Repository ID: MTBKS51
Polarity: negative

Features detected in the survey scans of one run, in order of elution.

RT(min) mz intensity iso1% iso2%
11.04 157.861 5.1e0 - -
11.04 104.932 4.1e0 - -
11.05 160.846 2.3e1 - -
11.05 215.870 5.1e0 - -
11.06 118.921 1.1e1 - -
11.06 103.919 9.2e0 - -
11.07 141.871 1.5e1 - -
11.08 102.948 2.5e1 - -
11.08 170.836 1.7e1 - -
11.09 189.854 4.1e0 - -
11.12 168.840 1.3e1 - -
11.12 206.976 1.2e1 - -
11.12 143.865 9.1e0 - -
11.13 137.009 3.0e1 - -
11.13 197.810 2.7e1 - -
11.13 216.851 1.1e1 - -
11.13 200.857 9.1e0 - -
11.15 100.932 3.1e1 - -
11.15 405.271 1.8e1 - -
11.15 201.800 5.1e0 - -
11.16 162.985 1.2e1 - -
11.17 162.838 2.3e1 - -
11.17 173.870 1.4e1 - -
11.19 103.925 1.7e1 - -
11.19 114.935 1.6e1 - -
11.19 136.897 1.3e1 - -
11.20 170.836 1.7e1 - -
11.20 178.976 1.0e1 - -
11.20 429.816 5.1e0 - -
11.20 297.159 2.2e1 - -
11.20 138.013 3.0e0 - -
11.21 152.902 5.2e0 - -
11.22 134.893 2.2e1 - -
11.23 123.911 4.1e0 - -
11.24 162.842 2.6e1 - -
11.25 272.794 1.3e1 - -
11.25 101.933 8.3e0 - -
11.25 406.260 3.0e0 - -
11.26 265.152 2.2e1 - -
11.26 405.270 1.8e1 - -
11.27 113.926 5.1e0 - -
11.28 141.866 1.5e1 - -
11.28 206.973 1.1e1 - -
11.28 173.866 8.1e0 - -
11.30 170.830 1.8e1 - -
11.30 112.981 1.2e1 - -
11.30 163.854 1.1e1 - -
11.32 172.834 2.5e1 - -
11.33 101.939 1.2e1 - -
11.33 129.868 7.1e0 - -
11.34 178.972 7.1e0 - -
11.35 297.152 3.6e1 - -
11.35 137.004 3.2e1 - -
11.35 195.816 2.4e1 - -
11.35 217.862 8.1e0 - -
11.35 103.919 6.9e0 - -
11.36 172.865 1.5e1 - -
11.36 188.846 7.1e0 - -
11.37 199.851 1.5e1 - -
11.37 132.900 3.0e0 - -
11.37 162.842 2.6e1 - -
11.37 125.928 1.7e1 - -
11.37 143.986 6.2e0 - -
11.38 144.918 9.1e0 - -
11.38 118.012 5.2e0 - -
11.39 134.895 3.3e1 - -
11.39 405.276 1.5e1 - -
11.39 199.808 1.5e1 - -
11.39 146.942 1.0e1 - -
11.39 143.868 9.1e0 - -
11.39 145.936 8.1e0 - -
11.40 164.839 1.3e1 - -
11.40 112.988 1.0e1 - -
11.41 102.952 2.2e1 - -
11.41 153.871 9.6e0 - -
11.42 125.874 3.6e1 - -
11.42 160.848 2.2e1 - -
11.43 206.976 1.7e1 - -
11.43 141.865 9.1e0 - -
11.44 170.835 2.4e1 - -
11.44 405.266 1.5e1 - -
11.44 174.871 8.3e0 - -
11.44 134.993 7.5e0 - -
11.45 178.866 9.1e0 - -
11.46 197.808 2.9e1 - -
11.47 297.153 2.8e1 - -
11.47 168.843 1.1e1 - -
11.47 141.868 1.0e1 - -
11.48 183.016 1.1e1 - -
11.48 125.925 1.9e1 - -
11.48 177.854 6.1e0 - -
11.49 195.813 2.8e1 - -
11.49 405.274 1.7e1 - -
11.49 216.856 6.1e0 - -
11.50 174.877 7.6e0 - -
11.50 368.980 4.1e0 - -
11.52 195.863 4.8e0 - -
11.52 150.910 4.6e0 - -
11.53 153.870 8.1e0 - -
11.53 135.903 7.1e0 - -
11.53 123.903 5.7e0 - -
11.53 117.925 2.3e1 - -
11.55 297.158 2.7e1 - -
11.55 114.933 1.7e1 - -
11.55 162.979 1.1e1 - -
11.55 205.837 1.1e1 - -
11.56 200.858 8.8e0 - -
11.57 141.871 1.1e1 - -
11.57 151.876 9.1e0 - -
11.58 125.878 3.4e1 - -
11.58 122.894 7.0e0 - -
11.58 118.929 9.3e0 - -
11.61 162.981 1.3e1 - -
11.62 406.276 4.2e0 - -
11.63 160.843 2.9e1 - -
11.63 125.930 2.3e1 - -
11.64 205.842 1.2e1 - -
11.64 266.155 8.1e0 - -
11.64 298.156 8.1e0 - -
11.64 167.871 3.0e0 - -
11.65 145.933 1.3e1 - -
11.65 206.970 1.2e1 - -
11.65 165.859 4.1e0 - -
11.67 146.939 1.4e1 - -
11.67 122.898 8.9e0 - -
11.68 172.835 2.1e1 - -
11.68 160.907 3.0e0 - -
11.69 182.859 5.5e0 - -
11.69 174.828 9.1e0 - -
11.70 145.926 8.9e0 - -
11.71 150.909 7.1e0 - -
11.72 127.869 2.7e1 - -
11.72 118.932 1.0e1 - -
11.73 122.896 6.1e0 - -
11.74 168.836 1.4e1 - -
11.74 186.847 6.1e0 - -
11.75 162.838 2.9e1 - -
11.75 160.846 2.3e1 - -
11.75 146.931 1.1e1 - -
11.75 173.868 8.7e0 - -
11.75 155.868 7.6e0 - -
11.77 297.156 2.8e1 - -
11.78 153.875 1.1e1 - -
11.79 206.972 1.3e1 - -
11.79 205.838 8.3e0 - -
11.80 134.895 2.4e1 - -
11.80 144.932 8.1e0 - -
11.80 165.864 6.1e0 - -
11.82 405.265 1.8e1 - -
11.82 141.873 1.0e1 - -
11.83 137.009 3.7e1 - -
11.84 146.940 9.2e0 - -
11.85 134.897 3.7e1 - -
11.86 172.833 2.7e1 - -
11.86 103.924 1.0e1 - -
11.86 174.830 6.1e0 - -
11.88 125.927 1.2e1 - -
11.88 273.808 4.1e0 - -
11.89 125.873 3.2e1 - -
11.89 217.862 6.4e0 - -
11.90 127.876 2.4e1 - -
11.90 200.852 9.1e0 - -
11.90 295.229 3.0e0 - -
11.91 102.950 2.4e1 - -
11.91 206.978 1.4e1 - -
11.91 123.902 9.4e0 - -
11.91 183.020 8.1e0 - -
11.92 180.855 9.1e0 - -
11.93 168.839 1.4e1 - -
11.95 117.929 3.0e1 - -
11.95 134.894 2.8e1 - -
11.95 127.871 2.1e1 - -
11.95 126.881 4.1e0 - -
11.96 210.826 4.1e0 - -
11.98 170.831 2.1e1 - -
11.98 265.153 1.7e1 - -
11.98 118.993 8.1e0 - -
11.98 118.939 6.1e0 - -
11.98 118.899 3.0e0 - -
11.99 162.841 2.2e1 - -
12.00 311.169 2.0e1 - -
12.00 134.990 1.0e1 - -
12.01 195.811 2.0e1 - -
12.02 101.932 9.1e0 - -
12.02 169.857 3.0e0 - -
12.02 170.837 2.5e1 - -
12.02 136.893 1.4e1 - -
12.02 207.837 1.0e1 - -
12.02 157.860 5.1e0 - -
12.03 146.938 1.3e1 - -
12.04 405.265 1.9e1 - -
12.04 144.924 1.1e1 - -
12.05 172.829 1.8e1 - -
12.07 136.870 5.1e0 - -
12.08 178.973 1.1e1 - -
12.08 175.867 8.1e0 - -
12.08 195.809 2.0e1 - -
12.08 159.873 1.6e1 - -
12.08 135.898 6.1e0 - -
12.09 103.917 8.1e0 - -
12.11 122.893 4.1e0 - -
12.12 137.008 2.7e1 - -
12.12 102.947 1.9e1 - -
12.12 201.847 5.1e0 - -
12.13 125.927 1.7e1 - -
12.13 114.931 1.0e1 - -
12.13 197.814 2.5e1 - -
12.13 183.015 8.5e0 - -
12.14 144.921 8.1e0 - -
12.15 160.843 2.3e1 - -
12.15 311.168 1.6e1 - -
12.15 114.937 1.5e1 - -
12.15 174.834 1.3e1 - -
12.15 172.876 6.8e0 - -
12.16 172.832 2.1e1 - -
12.16 118.995 8.1e0 - -
12.17 127.869 1.6e1 - -
12.18 405.278 2.0e1 - -
12.19 174.863 1.4e1 - -
12.19 146.940 1.2e1 - -
12.19 162.981 9.1e0 - -
12.19 187.979 8.9e0 - -
12.19 293.174 8.4e0 - -
12.19 112.984 9.1e0 - -
12.19 118.903 7.1e0 - -
12.20 195.809 1.8e1 - -
12.20 199.803 1.5e1 - -
12.20 183.011 1.5e1 - -
12.21 102.953 1.5e1 - -
12.22 137.011 2.9e1 - -
12.23 339.207 7.1e0 - -
12.23 201.810 4.1e0 - -
12.24 136.882 1.3e1 - -
12.24 118.992 1.0e1 - -
12.25 174.871 1.2e1 - -
12.26 160.843 2.2e1 - -
12.26 135.899 7.1e0 - -
12.26 241.796 5.1e0 - -
12.27 112.986 8.1e0 - -
12.29 125.872 2.1e1 - -
12.30 102.947 1.9e1 - -
12.30 125.930 1.9e1 - -
12.30 168.835 1.9e1 - -
12.30 157.864 6.1e0 - -
12.30 117.929 3.1e1 - -
12.30 637.123 3.0e0 - -
12.31 207.838 7.1e0 - -
12.31 145.930 7.1e0 - -
12.32 206.975 1.3e1 - -
12.32 180.894 7.2e0 - -
12.34 164.835 1.0e1 - -
12.35 118.933 1.5e1 - -
12.35 118.993 9.1e0 - -
12.35 312.180 7.1e0 - -
12.35 153.877 6.1e0 - -
12.35 134.984 6.1e0 - -
12.36 137.011 2.5e1 - -
12.36 184.866 1.0e1 - -
12.36 173.862 6.6e0 - -
12.38 160.842 2.0e1 - -
12.38 168.839 1.7e1 - -
12.38 102.952 1.5e1 - -
12.39 309.171 1.4e1 - -
12.39 163.864 9.1e0 - -
12.40 136.896 1.2e1 - -
12.41 162.841 2.3e1 - -
12.41 125.925 2.0e1 - -
12.41 172.831 1.9e1 - -
12.41 160.902 6.1e0 - -
12.42 174.832 1.3e1 - -
12.42 206.981 9.1e0 - -
12.46 197.809 2.8e1 - -
12.46 168.838 2.0e1 - -
12.46 188.857 4.1e0 - -
12.46 153.873 4.1e0 - -
12.46 134.897 2.9e1 - -
12.46 182.862 4.1e0 - -
12.47 161.865 1.3e1 - -
12.47 197.853 7.8e0 - -
12.48 117.927 3.8e1 - -
12.49 339.195 8.1e0 - -
12.50 197.814 2.4e1 - -
12.50 174.868 1.2e1 - -
12.51 172.828 2.4e1 - -
12.51 325.184 1.2e1 - -
12.52 170.835 2.7e1 - -
12.52 102.947 1.6e1 - -
12.52 183.016 8.1e0 - -
12.52 151.879 6.1e0 - -
12.52 406.283 6.1e0 - -
12.53 476.193 3.0e0 - -
12.54 117.932 2.0e1 - -
12.54 157.862 9.1e0 - -
12.54 164.836 5.1e0 - -
12.55 485.284 3.8e1 29 -
12.55 195.811 1.5e1 - -
12.56 172.834 2.8e1 - -
12.56 125.875 1.8e1 - -
12.57 160.846 1.8e1 - -
12.57 176.829 6.1e0 - -
12.57 405.271 2.7e1 - -
12.58 134.896 3.7e1 - -
12.58 114.935 1.9e1 - -
12.58 134.986 7.1e0 - -
12.59 136.888 2.0e1 - -
12.59 199.803 1.1e1 - -
12.61 125.930 1.7e1 - -
12.61 123.905 7.1e0 - -
12.62 312.171 1.2e1 - -
12.62 173.867 8.1e0 - -
12.62 178.980 7.5e0 - -
12.62 145.925 4.1e0 - -
12.63 159.872 1.2e1 - -
12.63 241.805 6.1e0 - -
12.64 170.832 2.2e1 - -
12.64 125.875 2.0e1 - -
12.64 155.870 8.1e0 - -
12.65 197.810 2.6e1 - -
12.65 127.868 1.8e1 - -
12.66 137.007 2.4e1 - -
12.68 134.894 3.6e1 - -
12.68 225.791 4.1e0 - -
12.70 172.829 2.5e1 - -
12.70 178.985 1.0e1 - -
12.70 197.858 7.1e0 - -
12.71 137.011 2.8e1 - -
12.73 206.976 1.6e1 - -
12.73 270.862 1.0e1 - -
12.73 210.823 6.1e0 - -
12.74 173.870 9.1e0 - -
12.75 160.844 2.1e1 - -
12.75 162.839 1.8e1 - -
12.75 144.919 9.1e0 - -
12.75 141.871 7.1e0 - -
12.77 405.270 2.6e1 - -
12.79 117.927 3.4e1 - -
12.79 1434.000 3.0e0 - -
12.80 137.009 3.5e1 - -
12.80 309.172 2.5e1 - -
12.81 145.916 4.1e0 - -
12.81 476.194 4.1e0 - -
12.81 143.992 3.0e0 - -
12.83 135.893 8.1e0 - -
12.83 207.836 6.9e0 - -
12.84 134.894 3.1e1 - -
12.84 162.984 1.0e1 - -
12.84 164.835 9.1e0 - -
12.84 163.868 6.7e0 - -
12.84 206.828 6.1e0 - -
12.84 134.891 2.7e1 - -
12.85 197.807 2.1e1 - -
12.85 325.188 1.4e1 - -
12.85 344.859 6.1e0 - -
12.86 199.805 1.3e1 - -
12.86 368.963 7.1e0 - -
12.86 118.987 5.0e0 - -
12.87 178.979 8.1e0 - -
12.87 201.849 6.1e0 - -
12.88 199.851 1.7e1 - -
12.89 117.928 3.2e1 - -
12.90 114.937 1.7e1 - -
12.90 174.865 1.5e1 - -
12.90 310.174 7.1e0 - -
12.90 158.940 3.0e0 - -
12.90 173.875 1.4e1 - -
12.90 125.930 1.3e1 - -
12.91 102.947 1.8e1 - -
12.91 178.863 8.1e0 - -
12.92 197.811 2.1e1 - -
12.92 195.804 1.6e1 - -
12.92 232.818 4.1e0 - -
12.93 160.840 2.6e1 - -
12.93 127.872 1.5e1 - -
12.93 112.990 1.1e1 - -
12.93 103.922 1.1e1 - -
12.93 270.861 6.1e0 - -
12.95 172.836 2.9e1 - -
12.96 159.863 1.0e1 - -
12.97 199.803 8.1e0 - -
12.97 368.978 5.1e0 - -
12.97 201.851 4.1e0 - -
12.98 195.813 1.7e1 - -
12.98 162.989 7.7e0 - -
12.98 197.860 6.1e0 - -
12.98 192.830 3.0e0 - -
12.99 309.167 2.4e1 - -
12.99 161.854 8.1e0 - -
13.00 144.926 1.2e1 - -
13.01 183.022 5.1e0 - -
13.02 405.265 2.8e1 - -
13.02 113.929 8.2e0 - -
13.03 162.982 9.1e0 - -
13.03 192.830 3.0e0 - -
13.04 309.179 2.2e1 - -
13.05 163.864 1.1e1 - -
13.06 170.830 2.8e1 - -
13.06 197.807 1.3e1 - -
13.07 102.951 1.2e1 - -
13.08 123.905 8.6e0 - -
13.08 118.994 5.1e0 - -
